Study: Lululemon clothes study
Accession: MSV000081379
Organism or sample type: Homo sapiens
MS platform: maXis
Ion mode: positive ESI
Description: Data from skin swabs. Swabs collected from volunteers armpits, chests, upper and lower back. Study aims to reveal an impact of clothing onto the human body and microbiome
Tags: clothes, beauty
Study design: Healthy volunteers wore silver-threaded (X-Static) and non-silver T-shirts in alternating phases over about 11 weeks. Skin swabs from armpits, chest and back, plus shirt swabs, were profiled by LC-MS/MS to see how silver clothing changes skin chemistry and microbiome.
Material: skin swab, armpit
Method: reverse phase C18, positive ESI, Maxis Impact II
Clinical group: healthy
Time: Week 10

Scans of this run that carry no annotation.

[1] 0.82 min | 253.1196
  95.0607 [90]
  97.0691 [104]
  124.1094 [80]
  139.0511 [177]
  140.0592 [124]
  141.0910 [94]
  167.1169 [87]
  171.0451 [84]
  177.0668 [67]
  197.9108 [57]
  234.9558 [77]
  235.1255 [114]
  235.1367 [67]
  237.0699 [74]
  253.1191 [999]

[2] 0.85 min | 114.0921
  96.0809 [134]
  114.0919 [999]

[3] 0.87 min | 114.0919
  91.6780 [143]
  97.0653 [134]
  103.4129 [269]
  114.0897 [999]

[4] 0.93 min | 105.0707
  84.3941 [55]
  103.0445 [222]
  105.0704 [999]

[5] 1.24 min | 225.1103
  85.0301 [198]
  95.0491 [279]
  105.0332 [306]
  105.0699 [225]
  109.1007 [243]
  121.0777 [324]
  149.0951 [207]
  169.0197 [153]
  191.1407 [252]
  197.1887 [369]
  207.1380 [126]
  209.1516 [171]
  225.1084 [999]

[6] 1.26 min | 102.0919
  102.0323 [91]
  102.0640 [167]
  102.0915 [999]

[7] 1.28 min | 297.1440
  93.0905 [114]
  97.0652 [136]
  107.0861 [123]
  114.0117 [140]
  139.0499 [166]
  149.0950 [171]
  167.0680 [140]
  170.0984 [123]
  183.1002 [683]
  186.1097 [136]
  191.0789 [180]
  201.1062 [110]
  217.0884 [114]
  223.0351 [105]
  263.1512 [105]
  279.1360 [105]
  294.0628 [105]
  297.1431 [999]

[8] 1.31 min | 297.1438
  114.0989 [193]
  136.0809 [138]
  139.0543 [180]
  156.0806 [101]
  165.0531 [78]
  181.0850 [106]
  183.1021 [861]
  184.1070 [101]
  191.0839 [106]
  234.1288 [138]
  234.9858 [101]
  253.0063 [106]
  259.0510 [78]
  267.1326 [92]
  270.0143 [101]
  279.0917 [115]
  281.0547 [87]
  297.1426 [999]

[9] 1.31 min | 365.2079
  136.0693 [83]
  146.0637 [199]
  154.0693 [74]
  155.0597 [74]
  160.0736 [98]
  166.0832 [98]
  173.1557 [95]
  188.0268 [80]
  188.0699 [999]
  189.0706 [89]
  205.0962 [642]
  205.1337 [122]
  206.1010 [110]
  206.1412 [110]
  229.0918 [86]
  253.0918 [80]
  258.1127 [77]
  343.0440 [80]

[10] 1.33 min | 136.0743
  91.0554 [160]
  95.0606 [125]
  106.0437 [210]
  115.0431 [50]
  136.0736 [999]

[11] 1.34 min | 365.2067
  118.0670 [106]
  136.0672 [120]
  146.0604 [106]
  147.0593 [93]
  160.0717 [103]
  170.0567 [106]
  183.0980 [117]
  188.0379 [155]
  188.0714 [999]
  189.0758 [199]
  190.0615 [117]
  197.0458 [106]
  205.0971 [814]
  206.1025 [182]
  213.0695 [96]
  229.0961 [100]
  251.0992 [141]
  258.1002 [93]

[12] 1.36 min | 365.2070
  91.0384 [77]
  116.0729 [63]
  117.0900 [59]
  140.0616 [70]
  144.0849 [95]
  146.0639 [70]
  150.9953 [68]
  159.0858 [66]
  167.0783 [61]
  183.1039 [77]
  186.1097 [75]
  188.0702 [999]
  189.0544 [88]
  189.0709 [72]
  193.0051 [68]
  205.0970 [387]
  206.1073 [66]
  236.0927 [84]

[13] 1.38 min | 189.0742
  117.0705 [252]
  118.0630 [529]
  143.1040 [168]
  144.0812 [554]
  146.0594 [999]
  147.0671 [252]
  149.0537 [361]
  162.0077 [369]
  170.0640 [252]
  171.0607 [277]
  172.0937 [168]
  189.0753 [739]

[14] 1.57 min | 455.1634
  149.0753 [279]
  166.0781 [254]
  177.0372 [254]
  181.0502 [262]
  195.9402 [229]
  251.0746 [279]
  255.1235 [313]
  257.0229 [237]
  265.1152 [254]
  278.1311 [271]
  295.1697 [220]
  298.1298 [347]
  310.0686 [229]
  325.1015 [999]
  326.1035 [533]
  373.1709 [237]
  437.1623 [474]
  455.1612 [229]

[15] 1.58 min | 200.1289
  111.0434 [151]
  111.0812 [128]
  140.0500 [337]
  147.9589 [110]
  155.0746 [163]
  163.0737 [163]
  166.0987 [163]
  181.0764 [168]
  182.9820 [110]
  183.1059 [75]
  183.1356 [139]
  200.1283 [999]

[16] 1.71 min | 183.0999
  88.9358 [180]
  97.0653 [191]
  97.9659 [168]
  111.0689 [180]
  113.9595 [185]
  121.0623 [152]
  123.0822 [168]
  131.9753 [129]
  137.0564 [95]
  141.9748 [123]
  143.9965 [174]
  148.9954 [118]
  155.1047 [129]
  159.9678 [264]
  165.0561 [152]
  165.0857 [152]
  165.1354 [146]
  183.0986 [999]

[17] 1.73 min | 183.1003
  109.0674 [302]
  113.9650 [248]
  125.0631 [256]
  141.9345 [139]
  141.9578 [194]
  147.0789 [240]
  153.0457 [318]
  155.0800 [155]
  159.9649 [256]
  162.0053 [240]
  165.0928 [403]
  167.1082 [310]
  177.9812 [201]
  183.0990 [999]

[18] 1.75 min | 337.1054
  101.0609 [262]
  120.0792 [230]
  122.0701 [206]
  137.0610 [230]
  161.0535 [293]
  166.0891 [198]
  171.0347 [214]
  179.0731 [206]
  223.0992 [452]
  225.1133 [309]
  227.1222 [190]
  265.1599 [285]
  272.1462 [285]
  293.1755 [246]
  295.1532 [333]
  335.1312 [238]
  335.1799 [198]
  337.1039 [999]

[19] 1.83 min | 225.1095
  86.9672 [248]
  101.0588 [200]
  114.0923 [208]
  127.1111 [176]
  139.0802 [240]
  143.1062 [240]
  191.1529 [152]
  207.1719 [200]
  216.0271 [128]
  225.1083 [999]

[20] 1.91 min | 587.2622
  201.0591 [156]
  216.0862 [169]
  251.0721 [169]
  257.1545 [169]
  266.1968 [162]
  289.1118 [318]
  297.1479 [169]
  310.1606 [227]
  311.0943 [162]
  313.1181 [999]
  313.1677 [188]
  314.1143 [350]
  315.1165 [156]
  316.1445 [156]
  316.1870 [285]
  329.1106 [175]
  356.1099 [188]
  567.3282 [208]

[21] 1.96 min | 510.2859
  85.1036 [39]
  101.0739 [99]
  111.0820 [255]
  122.0279 [87]
  129.0648 [90]
  129.1085 [40]
  130.0504 [41]
  147.0768 [116]
  173.0540 [37]
  236.1324 [79]
  239.1410 [70]
  257.1519 [999]
  257.1992 [34]
  258.1525 [78]
  259.1580 [34]
  275.1611 [699]
  276.1641 [186]
  297.1404 [50]

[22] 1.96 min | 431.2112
  101.0710 [171]
  111.0818 [165]
  128.1076 [126]
  130.0521 [153]
  147.0770 [205]
  183.0447 [382]
  201.0558 [211]
  219.0652 [226]
  239.1398 [135]
  240.1194 [120]
  257.1497 [999]
  269.0846 [153]
  275.1620 [394]
  276.1262 [169]
  286.1055 [132]
  294.1381 [141]
  310.1125 [141]
  329.1121 [259]

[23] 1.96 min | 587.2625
  185.0247 [280]
  204.0655 [192]
  219.0766 [328]
  245.0439 [224]
  252.1050 [184]
  275.1530 [184]
  310.1080 [208]
  310.1311 [256]
  311.1635 [392]
  312.1566 [232]
  312.1933 [208]
  313.1195 [999]
  313.1842 [192]
  314.1180 [503]
  315.0854 [240]
  315.1291 [416]
  352.7133 [192]
  572.2148 [216]

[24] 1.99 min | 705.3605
  111.0820 [187]
  129.0662 [194]
  147.0789 [119]
  201.0515 [112]
  219.0663 [117]
  240.1264 [144]
  257.1500 [774]
  258.1522 [205]
  268.0928 [133]
  275.1601 [783]
  276.1600 [191]
  329.1119 [196]
  415.1129 [218]
  416.1199 [191]
  501.1866 [344]
  502.1751 [142]
  587.2607 [999]
  588.2596 [504]

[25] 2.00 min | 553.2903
  111.0821 [158]
  116.0184 [69]
  129.0660 [61]
  130.0505 [64]
  147.0760 [57]
  162.0228 [505]
  163.0233 [61]
  239.1426 [107]
  257.1501 [761]
  258.1539 [71]
  259.1595 [66]
  262.1122 [382]
  263.1118 [62]
  275.1615 [999]
  276.1621 [271]
  277.1635 [60]
  279.1379 [723]
  280.1401 [124]

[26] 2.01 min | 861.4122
  211.1411 [186]
  266.1870 [173]
  275.1554 [199]
  314.0977 [143]
  327.1378 [195]
  329.1142 [450]
  371.1231 [238]
  373.1025 [177]
  415.0703 [147]
  415.2187 [173]
  447.2972 [164]
  450.1912 [147]
  459.1809 [264]
  501.1151 [160]
  501.1904 [242]
  587.2604 [999]
  588.2547 [956]
  589.2560 [203]

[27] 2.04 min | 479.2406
  116.0150 [183]
  144.0097 [152]
  160.1475 [142]
  162.0226 [467]
  166.0785 [147]
  191.0651 [142]
  228.0987 [198]
  233.0792 [137]
  261.1617 [183]
  262.1115 [345]
  267.1169 [157]
  279.1359 [999]
  280.1307 [142]
  303.1010 [162]
  365.1443 [137]
  443.1369 [157]
  447.2000 [172]
  476.6739 [147]

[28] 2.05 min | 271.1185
  130.0536 [145]
  156.1679 [110]
  186.1100 [110]
  194.0827 [90]
  209.0481 [85]
  209.1143 [90]
  211.0830 [120]
  213.0724 [135]
  213.1190 [95]
  219.0822 [130]
  226.0639 [140]
  228.1208 [195]
  235.2030 [115]
  241.0850 [130]
  253.1556 [160]
  254.0912 [135]
  254.1451 [105]
  271.1200 [999]

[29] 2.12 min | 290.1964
  85.0265 [67]
  109.0650 [45]
  122.0809 [50]
  139.0426 [43]
  142.1287 [48]
  145.0483 [213]
  147.0760 [61]
  152.0663 [38]
  169.0996 [40]
  177.0903 [38]
  178.0775 [38]
  187.1159 [45]
  204.0450 [67]
  204.0905 [46]
  204.1238 [75]
  222.9573 [72]
  281.1416 [40]
  290.1972 [999]

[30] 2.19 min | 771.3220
  97.1035 [40]
  162.0228 [116]
  179.0492 [647]
  180.0553 [52]
  181.0467 [45]
  293.1544 [999]
  294.1559 [151]
  295.1520 [58]
